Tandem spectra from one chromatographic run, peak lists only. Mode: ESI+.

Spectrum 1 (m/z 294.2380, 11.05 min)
Mz 277.169; abundance 15.7
Mz 265.109; abundance 10.5
Mz 264.158; abundance 13.7
Mz 264.119; abundance 16.7
Mz 251.184; abundance 10.8
Mz 251.148; abundance 12.8
Mz 239.108; abundance 45.5
Mz 236.157; abundance 18.7
Mz 225.093; abundance 63.8
Mz 222.142; abundance 12.1
Mz 222.117; abundance 10.5
Mz 213.212; abundance 14.1
Mz 211.122; abundance 26.3
Mz 211.112; abundance 100.0
Mz 209.101; abundance 32.0
Mz 209.091; abundance 16.1
Mz 199.041; abundance 10.8
Mz 198.107; abundance 12.1
Mz 197.095; abundance 20.6
Mz 180.141; abundance 11.5
Mz 165.039; abundance 15.1
Mz 151.149; abundance 14.4
Mz 140.104; abundance 14.7
Mz 135.085; abundance 42.2
Mz 134.083; abundance 13.1
Mz 111.087; abundance 11.8
Mz 105.072; abundance 33.2
Mz 105.068; abundance 18.6

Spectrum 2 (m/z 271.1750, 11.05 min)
Mz 230.146; abundance 51.5
Mz 229.161; abundance 10.5
Mz 211.149; abundance 12.3
Mz 211.117; abundance 10.2
Mz 197.133; abundance 12.3
Mz 189.124; abundance 12.0
Mz 185.152; abundance 13.6
Mz 183.117; abundance 100.0
Mz 175.124; abundance 27.3
Mz 175.112; abundance 42.0
Mz 174.090; abundance 11.1
Mz 173.097; abundance 12.0
Mz 171.125; abundance 21.0
Mz 169.099; abundance 19.1
Mz 159.120; abundance 25.7
Mz 159.111; abundance 19.9
Mz 157.099; abundance 10.4
Mz 145.111; abundance 18.2
Mz 143.089; abundance 9.9
Mz 143.080; abundance 15.5
Mz 134.071; abundance 15.4
Mz 133.102; abundance 12.6
Mz 133.065; abundance 20.8
Mz 132.086; abundance 11.7
Mz 123.120; abundance 10.2
Mz 117.082; abundance 28.1
Mz 105.072; abundance 18.5
Mz 95.084; abundance 11.1

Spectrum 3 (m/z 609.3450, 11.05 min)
Mz 593.343; abundance 43.4
Mz 592.372; abundance 35.4
Mz 592.137; abundance 29.2
Mz 579.356; abundance 66.4
Mz 565.259; abundance 26.5
Mz 535.310; abundance 24.8
Mz 523.279; abundance 26.5
Mz 507.328; abundance 38.1
Mz 423.171; abundance 24.8
Mz 352.372; abundance 40.7
Mz 313.181; abundance 29.2
Mz 297.187; abundance 37.2
Mz 296.175; abundance 33.6
Mz 281.190; abundance 55.8
Mz 280.186; abundance 29.2
Mz 279.186; abundance 36.3
Mz 279.174; abundance 36.3
Mz 260.177; abundance 27.4
Mz 238.211; abundance 25.7
Mz 237.144; abundance 29.2
Mz 229.131; abundance 30.1
Mz 225.092; abundance 68.1
Mz 224.126; abundance 23.9
Mz 211.114; abundance 100.0
Mz 207.113; abundance 24.8
Mz 178.125; abundance 26.5
Mz 156.093; abundance 31.0
Mz 125.027; abundance 23.0

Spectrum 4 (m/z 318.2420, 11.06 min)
Mz 301.996; abundance 20.5
Mz 301.201; abundance 30.8
Mz 300.267; abundance 20.5
Mz 278.246; abundance 42.8
Mz 260.140; abundance 25.7
Mz 250.139; abundance 23.1
Mz 234.189; abundance 56.4
Mz 234.142; abundance 25.7
Mz 232.173; abundance 25.7
Mz 226.128; abundance 22.2
Mz 225.098; abundance 100.0
Mz 225.085; abundance 18.1
Mz 218.108; abundance 20.5
Mz 206.204; abundance 30.8
Mz 205.192; abundance 18.8
Mz 189.089; abundance 31.6
Mz 170.983; abundance 25.7
Mz 163.133; abundance 23.1
Mz 162.129; abundance 20.5
Mz 159.084; abundance 27.4
Mz 157.091; abundance 18.8
Mz 154.078; abundance 18.8
Mz 135.070; abundance 20.5
Mz 121.098; abundance 21.4
Mz 119.076; abundance 18.0
Mz 109.109; abundance 20.5
Mz 107.071; abundance 21.4
Mz 79.057; abundance 38.5

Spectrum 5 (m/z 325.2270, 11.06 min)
Mz 285.112; abundance 89.5
Mz 284.332; abundance 41.8
Mz 269.095; abundance 56.7
Mz 268.186; abundance 49.2
Mz 266.163; abundance 61.2
Mz 266.027; abundance 40.3
Mz 256.143; abundance 46.2
Mz 251.170; abundance 71.6
Mz 243.087; abundance 56.7
Mz 239.094; abundance 35.8
Mz 236.104; abundance 49.2
Mz 205.193; abundance 71.6
Mz 199.078; abundance 100.0
Mz 189.063; abundance 32.8
Mz 186.209; abundance 38.8
Mz 185.099; abundance 34.3
Mz 179.186; abundance 34.3
Mz 179.076; abundance 37.3
Mz 171.073; abundance 35.8
Mz 163.155; abundance 44.8
Mz 163.145; abundance 72.0
Mz 138.026; abundance 41.8
Mz 137.137; abundance 34.3
Mz 133.100; abundance 35.8
Mz 123.120; abundance 49.2
Mz 109.102; abundance 32.8
Mz 95.084; abundance 55.2
Mz 83.087; abundance 34.3

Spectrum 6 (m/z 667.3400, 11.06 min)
Mz 667.349; abundance 100.0
Mz 652.994; abundance 5.1
Mz 627.286; abundance 4.2
Mz 626.276; abundance 3.4
Mz 586.142; abundance 3.6
Mz 559.337; abundance 4.2
Mz 559.240; abundance 6.1
Mz 504.264; abundance 6.8
Mz 498.990; abundance 3.1
Mz 483.779; abundance 3.1
Mz 456.020; abundance 3.8
Mz 453.291; abundance 3.1
Mz 451.238; abundance 3.1
Mz 445.278; abundance 3.1
Mz 444.229; abundance 5.0
Mz 434.303; abundance 3.9
Mz 399.173; abundance 3.5
Mz 369.165; abundance 3.1
Mz 331.244; abundance 3.1
Mz 311.264; abundance 3.9
Mz 295.162; abundance 3.3
Mz 283.264; abundance 3.9
Mz 247.139; abundance 3.1
Mz 201.182; abundance 4.8
Mz 184.926; abundance 3.1
Mz 164.111; abundance 4.3
Mz 160.143; abundance 3.1
Mz 89.067; abundance 4.0

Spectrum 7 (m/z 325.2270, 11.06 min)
Mz 285.103; abundance 100.0
Mz 282.206; abundance 21.2
Mz 281.198; abundance 17.4
Mz 281.160; abundance 22.7
Mz 241.177; abundance 32.6
Mz 241.114; abundance 23.5
Mz 241.067; abundance 22.7
Mz 237.127; abundance 29.5
Mz 235.169; abundance 17.4
Mz 233.162; abundance 32.6
Mz 215.893; abundance 28.8
Mz 209.135; abundance 25.0
Mz 207.120; abundance 30.3
Mz 205.198; abundance 18.2
Mz 202.136; abundance 18.2
Mz 198.889; abundance 18.2
Mz 197.130; abundance 17.4
Mz 186.182; abundance 21.2
Mz 162.135; abundance 18.2
Mz 161.090; abundance 18.9
Mz 123.119; abundance 19.7
Mz 119.050; abundance 18.9
Mz 111.118; abundance 17.4
Mz 107.963; abundance 17.4
Mz 95.085; abundance 29.5
Mz 93.069; abundance 18.9
Mz 80.948; abundance 29.5
Mz 77.005; abundance 16.7

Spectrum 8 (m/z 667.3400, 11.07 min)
Mz 660.286; abundance 43.3
Mz 650.420; abundance 70.5
Mz 627.361; abundance 40.0
Mz 627.129; abundance 38.3
Mz 623.380; abundance 68.3
Mz 610.158; abundance 51.6
Mz 607.042; abundance 36.7
Mz 598.938; abundance 45.0
Mz 584.107; abundance 43.3
Mz 510.462; abundance 36.7
Mz 471.517; abundance 41.7
Mz 465.012; abundance 50.0
Mz 450.713; abundance 51.6
Mz 387.154; abundance 43.3
Mz 383.169; abundance 46.6
Mz 367.166; abundance 41.7
Mz 351.114; abundance 46.6
Mz 347.314; abundance 46.6
Mz 324.282; abundance 100.0
Mz 306.926; abundance 40.0
Mz 298.336; abundance 36.7
Mz 297.242; abundance 73.3
Mz 279.189; abundance 68.3
Mz 273.794; abundance 55.0
Mz 249.176; abundance 45.0
Mz 222.153; abundance 73.3
Mz 133.095; abundance 93.3
Mz 59.063; abundance 40.0

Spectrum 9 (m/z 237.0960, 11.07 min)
Mz 237.093; abundance 6.6
Mz 235.104; abundance 8.5
Mz 223.107; abundance 6.6
Mz 222.135; abundance 6.6
Mz 222.105; abundance 56.1
Mz 221.104; abundance 22.5
Mz 221.095; abundance 46.9
Mz 219.108; abundance 6.6
Mz 209.092; abundance 5.7
Mz 208.115; abundance 5.7
Mz 208.089; abundance 15.8
Mz 207.082; abundance 100.0
Mz 205.098; abundance 5.2
Mz 203.087; abundance 5.5
Mz 195.114; abundance 5.5
Mz 194.121; abundance 6.6
Mz 194.104; abundance 7.2
Mz 193.104; abundance 5.2
Mz 182.111; abundance 6.8
Mz 180.087; abundance 5.5
Mz 178.122; abundance 5.7
Mz 178.077; abundance 10.7
Mz 177.914; abundance 5.2
Mz 165.074; abundance 15.8
Mz 159.044; abundance 5.5
Mz 154.902; abundance 5.5
Mz 153.069; abundance 5.5
Mz 147.068; abundance 9.3

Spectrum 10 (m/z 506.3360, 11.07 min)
Mz 474.274; abundance 8.2
Mz 466.226; abundance 100.0
Mz 437.236; abundance 8.6
Mz 422.309; abundance 9.6
Mz 422.244; abundance 70.0
Mz 422.227; abundance 55.0
Mz 422.217; abundance 18.0
Mz 421.159; abundance 8.2
Mz 392.755; abundance 18.5
Mz 379.165; abundance 16.1
Mz 341.260; abundance 8.6
Mz 338.181; abundance 8.2
Mz 308.171; abundance 13.0
Mz 301.203; abundance 20.9
Mz 295.957; abundance 8.2
Mz 283.146; abundance 11.3
Mz 277.165; abundance 15.1
Mz 267.189; abundance 8.9
Mz 267.177; abundance 8.2
Mz 228.106; abundance 7.9
Mz 227.097; abundance 20.2
Mz 224.950; abundance 40.4
Mz 222.193; abundance 24.3
Mz 222.177; abundance 22.8
Mz 201.121; abundance 9.9
Mz 177.170; abundance 12.0
Mz 117.098; abundance 14.7
Mz 81.035; abundance 8.2

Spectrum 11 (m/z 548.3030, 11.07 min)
Mz 511.293; abundance 2.4
Mz 508.392; abundance 4.2
Mz 507.365; abundance 100.0
Mz 507.284; abundance 9.2
Mz 506.350; abundance 4.1
Mz 479.420; abundance 2.1
Mz 449.262; abundance 2.2
Mz 444.209; abundance 3.3
Mz 433.323; abundance 2.1
Mz 423.187; abundance 2.3
Mz 401.157; abundance 2.3
Mz 395.225; abundance 2.2
Mz 393.744; abundance 2.5
Mz 358.232; abundance 2.7
Mz 331.196; abundance 2.2
Mz 322.151; abundance 2.3
Mz 299.179; abundance 7.8
Mz 298.922; abundance 2.5
Mz 292.174; abundance 2.2
Mz 269.181; abundance 2.6
Mz 261.165; abundance 2.0
Mz 253.045; abundance 5.1
Mz 237.148; abundance 4.1
Mz 227.108; abundance 10.4
Mz 200.856; abundance 3.7
Mz 176.150; abundance 2.7
Mz 116.050; abundance 2.3
Mz 64.021; abundance 2.3

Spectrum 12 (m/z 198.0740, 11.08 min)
Mz 184.087; abundance 8.1
Mz 183.082; abundance 100.0
Mz 182.077; abundance 12.2
Mz 181.072; abundance 10.3
Mz 168.055; abundance 4.3
Mz 155.087; abundance 11.3
Mz 154.075; abundance 10.2
Mz 153.077; abundance 4.7
Mz 153.069; abundance 4.5
Mz 145.085; abundance 4.7
Mz 143.082; abundance 3.4
Mz 141.072; abundance 3.4
Mz 134.067; abundance 4.9
Mz 131.099; abundance 6.4
Mz 129.072; abundance 7.0
Mz 129.063; abundance 3.6
Mz 128.066; abundance 7.8
Mz 128.060; abundance 6.3
Mz 127.051; abundance 3.6
Mz 91.056; abundance 8.9
Mz 91.051; abundance 7.3
Mz 74.940; abundance 4.1

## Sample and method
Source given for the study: cover crops
Preparation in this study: Root exudates analyzed by UPLC coupled to Xevo G2-XS Q-TOF mass spectrometer in fast DDA mode.
Run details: material: root exudate
Data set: CoverCrop RootExudates LCMS/MS DDA
